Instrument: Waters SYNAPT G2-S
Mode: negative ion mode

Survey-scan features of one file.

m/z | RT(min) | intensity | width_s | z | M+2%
218.905 | 0.17 | 2.2e2 | 12 | - | -
195.913 | 0.17 | 1.8e2 | 11 | - | -
178.949 | 0.17 | 1.7e2 | 8 | - | -
380.825 | 0.17 | 1.6e2 | 5 | - | -
304.909 | 0.24 | 1.6e2 | 8 | - | -
160.892 | 0.25 | 1.7e2 | 4 | - | -
196.884 | 0.29 | 3.5e2 | 9 | - | -
276.847 | 0.32 | 2.1e2 | 11 | - | -
270.830 | 0.36 | 5.0e2 | 5 | - | -
396.790 | 0.40 | 2.0e2 | 8 | - | -
168.890 | 0.42 | 2.4e2 | 9 | - | -
358.842 | 0.44 | 2.6e2 | 12 | - | -
248.847 | 0.49 | 1.9e2 | 12 | - | -
116.986 | 0.54 | 1.0e3 | 7 | - | -
115.990 | 0.56 | 1.4e3 | 6 | - | -
174.956 | 0.59 | 2.8e3 | 7 | - | -
136.940 | 0.59 | 2.8e3 | 5 | - | -
145.098 | 0.62 | 8.3e2 | 6 | - | -
217.119 | 0.64 | 8.2e2 | 4 | - | -
215.032 | 0.65 | 2.7e3 | 5 | - | -
124.991 | 0.65 | 2.1e3 | 3 | - | -
391.101 | 0.65 | 2.0e3 | 3 | - | -
217.030 | 0.65 | 1.0e3 | 4 | - | -
373.038 | 0.65 | 7.3e2 | 4 | - | -
154.016 | 0.65 | 6.1e2 | 4 | - | -
245.043 | 0.65 | 5.0e2 | 4 | - | -
451.111 | 0.67 | 3.1e3 | 3 | - | -
159.029 | 0.67 | 3.1e3 | 9 | - | -
254.034 | 0.67 | 2.8e3 | 3 | - | -
262.056 | 0.67 | 2.2e3 | 3 | - | -
182.013 | 0.67 | 2.2e3 | 3 | - | -
212.022 | 0.67 | 1.8e3 | 6 | - | -
628.176 | 0.67 | 1.6e3 | 4 | 1 | -
143.035 | 0.67 | 1.4e3 | 4 | - | -
132.030 | 0.67 | 1.3e3 | 6 | - | -
158.040 | 0.67 | 1.2e3 | 4 | - | -
281.087 | 0.67 | 1.2e3 | 3 | - | -
267.071 | 0.67 | 1.1e3 | 4 | - | -
113.024 | 0.67 | 1.1e3 | 5 | - | -
119.034 | 0.67 | 9.1e2 | 6 | - | -
835.282 | 0.67 | 8.1e2 | 4 | - | -
185.057 | 0.67 | 7.9e2 | 5 | - | -
308.098 | 0.67 | 7.6e2 | 6 | - | -
114.020 | 0.67 | 6.7e2 | 5 | - | -
141.019 | 0.67 | 5.8e2 | 4 | - | -
721.201 | 0.69 | 3.2e3 | 3 | - | -
265.056 | 0.69 | 2.2e3 | 3 | - | -
163.024 | 0.69 | 1.8e3 | 7 | - | -
763.185 | 0.69 | 1.3e3 | 3 | - | -
190.017 | 0.69 | 1.2e3 | 5 | - | -
220.082 | 0.69 | 9.5e2 | 4 | - | -
154.061 | 0.69 | 5.4e2 | 7 | - | -
202.035 | 0.69 | 4.8e2 | 4 | - | -
258.074 | 0.69 | 4.4e2 | 5 | - | -
601.132 | 0.71 | 2.5e3 | 4 | - | -
273.028 | 0.71 | 2.3e3 | 4 | - | -
111.019 | 0.71 | 2.1e3 | 4 | - | -
648.199 | 0.71 | 1.2e3 | 4 | - | -
240.018 | 0.71 | 9.8e2 | 4 | - | -
126.020 | 0.71 | 9.4e2 | 6 | - | -
156.001 | 0.71 | 7.4e2 | 3 | - | -
225.052 | 0.71 | 7.1e2 | 7 | - | -
242.079 | 0.71 | 6.6e2 | 5 | - | -
323.028 | 0.71 | 6.3e2 | 5 | - | -
102.056 | 0.71 | 4.9e2 | 4 | - | -
260.089 | 0.71 | 3.6e2 | 5 | - | -
673.232 | 0.71 | 3.3e2 | 4 | - | -
317.074 | 0.72 | 1.6e3 | 6 | - | -
146.046 | 0.72 | 1.5e3 | 5 | - | -
106.980 | 0.72 | 1.3e3 | 7 | - | -
207.050 | 0.72 | 7.5e2 | 7 | - | -
305.018 | 0.72 | 7.2e2 | 5 | - | -
194.996 | 0.72 | 5.9e2 | 6 | - | -
487.131 | 0.74 | 1.9e3 | 5 | - | -
314.020 | 0.74 | 1.5e3 | 7 | - | -
236.060 | 0.74 | 1.5e3 | 4 | - | -
158.045 | 0.74 | 9.0e2 | 4 | - | -
103.003 | 0.74 | 7.9e2 | 5 | - | -
178.017 | 0.74 | 5.4e2 | 5 | - | -
365.110 | 0.74 | 5.3e2 | 9 | - | -
307.067 | 0.74 | 3.3e2 | 7 | - | -
165.040 | 0.77 | 2.9e3 | 5 | - | -
157.014 | 0.77 | 1.2e3 | 6 | - | -
195.029 | 0.77 | 1.0e3 | 4 | - | -
252.054 | 0.77 | 8.4e2 | 4 | - | -
235.039 | 0.77 | 8.4e2 | 7 | - | -
662.215 | 0.77 | 8.1e2 | 9 | - | -
208.028 | 0.77 | 7.9e2 | 7 | - | -
115.039 | 0.77 | 7.8e2 | 12 | - | -
356.044 | 0.77 | 2.7e2 | 6 | - | -
258.990 | 0.77 | 1.9e2 | 6 | - | -
424.049 | 0.79 | 2.6e3 | 3 | - | -
310.968 | 0.79 | 1.4e3 | 10 | - | -
434.959 | 0.79 | 4.3e2 | 4 | - | -
199.941 | 0.79 | 2.6e2 | 4 | - | -
191.371 | 0.80 | 7.6e2 | 5 | - | -
152.985 | 0.80 | 7.4e2 | 4 | - | -
331.947 | 0.80 | 6.8e2 | 4 | - | -
191.326 | 0.80 | 4.7e2 | 6 | - | -
111.250 | 0.80 | 4.5e2 | 10 | - | -
191.282 | 0.80 | 4.0e2 | 7 | - | -
111.268 | 0.80 | 3.3e2 | 7 | - | -
345.963 | 0.80 | 3.1e2 | 7 | - | -
540.950 | 0.80 | 2.9e2 | 5 | - | -
111.219 | 0.82 | 1.4e3 | 4 | - | -
695.188 | 0.82 | 1.2e3 | 4 | - | -
191.344 | 0.82 | 8.4e2 | 4 | - | -
111.228 | 0.82 | 7.9e2 | 6 | - | -
235.044 | 0.82 | 7.3e2 | 6 | - | -
191.414 | 0.82 | 7.2e2 | 6 | - | -
111.257 | 0.82 | 7.0e2 | 5 | - | -
191.365 | 0.82 | 6.6e2 | 8 | - | -
433.963 | 0.82 | 6.2e2 | 4 | - | -
331.124 | 0.82 | 5.4e2 | 7 | - | -
391.969 | 0.82 | 4.8e2 | 7 | - | -
191.332 | 0.82 | 3.5e2 | 8 | - | -
283.963 | 0.82 | 3.1e2 | 4 | - | -
656.989 | 0.82 | 3.0e2 | 4 | - | -
111.275 | 0.82 | 2.5e2 | 6 | - | -
1019.289 | 0.82 | 2.3e2 | 8 | - | -
442.984 | 0.84 | 3.1e3 | 6 | 1 | -
427.010 | 0.84 | 2.1e3 | 6 | - | -
191.429 | 0.84 | 1.4e3 | 7 | - | -
613.021 | 0.84 | 1.2e3 | 7 | - | -
407.032 | 0.84 | 7.2e2 | 7 | - | -
257.983 | 0.84 | 6.2e2 | 5 | - | -
473.914 | 0.84 | 5.8e2 | 7 | - | -
191.406 | 0.84 | 5.1e2 | 13 | - | -
191.466 | 0.84 | 3.4e2 | 11 | - | -
103.039 | 0.85 | 9.5e2 | 5 | - | -
857.239 | 0.85 | 8.0e2 | 12 | 1 | -
489.072 | 0.85 | 6.3e2 | 7 | - | -
111.231 | 0.85 | 4.2e2 | 11 | - | -
111.262 | 0.85 | 1.9e2 | 7 | - | -
273.028 | 0.87 | 2.1e3 | 4 | - | -
359.047 | 0.87 | 2.0e3 | 5 | - | -
290.087 | 0.87 | 1.2e3 | 3 | - | -
271.056 | 0.87 | 9.4e2 | 9 | - | -
251.077 | 0.87 | 5.2e2 | 6 | - | -
314.098 | 0.87 | 3.0e2 | 11 | - | -
110.024 | 0.87 | 3.0e2 | 12 | - | -
204.032 | 0.87 | 2.9e2 | 14 | - | -
346.069 | 0.87 | 2.9e2 | 9 | - | -
369.103 | 0.89 | 2.2e3 | 4 | 1 | -
327.072 | 0.89 | 1.9e3 | 6 | - | -
389.108 | 0.89 | 1.1e3 | 4 | - | -
268.049 | 0.89 | 1.0e3 | 8 | - | -
206.013 | 0.89 | 4.6e2 | 5 | - | -
182.997 | 0.89 | 4.3e2 | 7 | - | -
313.114 | 0.89 | 4.0e2 | 7 | - | -
430.037 | 0.89 | 2.1e2 | 5 | - | -
217.035 | 0.91 | 3.0e3 | 5 | - | -
428.043 | 0.91 | 2.9e3 | 6 | - | -
199.024 | 0.91 | 1.8e3 | 7 | - | -
257.114 | 0.91 | 1.6e3 | 8 | - | -
191.001 | 0.91 | 1.4e3 | 5 | - | -
124.039 | 0.91 | 1.3e3 | 6 | - | -
515.056 | 0.91 | 1.1e3 | 3 | - | -
127.039 | 0.91 | 6.1e2 | 7 | - | -
111.237 | 0.91 | 4.2e2 | 7 | - | -
218.012 | 0.91 | 3.6e2 | 7 | - | -
145.013 | 0.92 | 2.7e3 | 7 | - | -
287.040 | 0.92 | 2.7e3 | 7 | - | -
155.034 | 0.92 | 2.1e3 | 6 | - | -
204.051 | 0.92 | 2.0e3 | 5 | - | -
247.002 | 0.92 | 1.8e3 | 4 | - | -
181.036 | 0.92 | 1.7e3 | 7 | - | -
329.088 | 0.92 | 1.4e3 | 4 | - | -
130.050 | 0.92 | 9.3e2 | 8 | - | -
173.056 | 0.92 | 6.7e2 | 5 | - | -
194.012 | 0.92 | 5.8e2 | 8 | - | -
236.970 | 0.92 | 5.2e2 | 6 | - | -
458.952 | 0.92 | 3.5e2 | 6 | - | -
199.941 | 0.92 | 2.8e2 | 14 | - | -
216.050 | 0.92 | 2.7e2 | 8 | - | -
200.985 | 0.95 | 1.3e3 | 6 | - | -
227.023 | 0.95 | 1.0e3 | 4 | - | -
222.991 | 0.95 | 8.8e2 | 5 | - | -
359.029 | 0.95 | 6.6e2 | 7 | - | -
192.981 | 0.95 | 6.1e2 | 7 | - | -
252.018 | 0.95 | 5.7e2 | 7 | - | -
301.973 | 0.95 | 2.4e2 | 5 | - | -
141.056 | 0.95 | 2.0e2 | 7 | - | -
347.025 | 0.97 | 1.8e3 | 4 | - | -
343.028 | 0.97 | 1.7e3 | 7 | - | -
384.980 | 0.97 | 1.3e3 | 9 | - | -
325.018 | 0.97 | 1.3e3 | 6 | - | -
402.991 | 0.97 | 1.1e3 | 7 | - | -
229.036 | 0.97 | 2.9e2 | 6 | - | -
244.975 | 0.97 | 2.2e2 | 7 | - | -
245.012 | 0.99 | 1.6e3 | 4 | - | -
173.092 | 0.99 | 1.4e3 | 5 | - | -
216.099 | 0.99 | 1.3e3 | 3 | - | -
477.125 | 0.99 | 1.3e3 | 6 | - | -
373.039 | 0.99 | 8.6e2 | 6 | - | -
219.992 | 0.99 | 7.6e2 | 8 | - | -
338.049 | 0.99 | 7.5e2 | 7 | - | -
306.920 | 0.99 | 6.5e2 | 7 | - | -
322.893 | 0.99 | 5.4e2 | 6 | - | -
409.001 | 0.99 | 4.2e2 | 6 | - | -
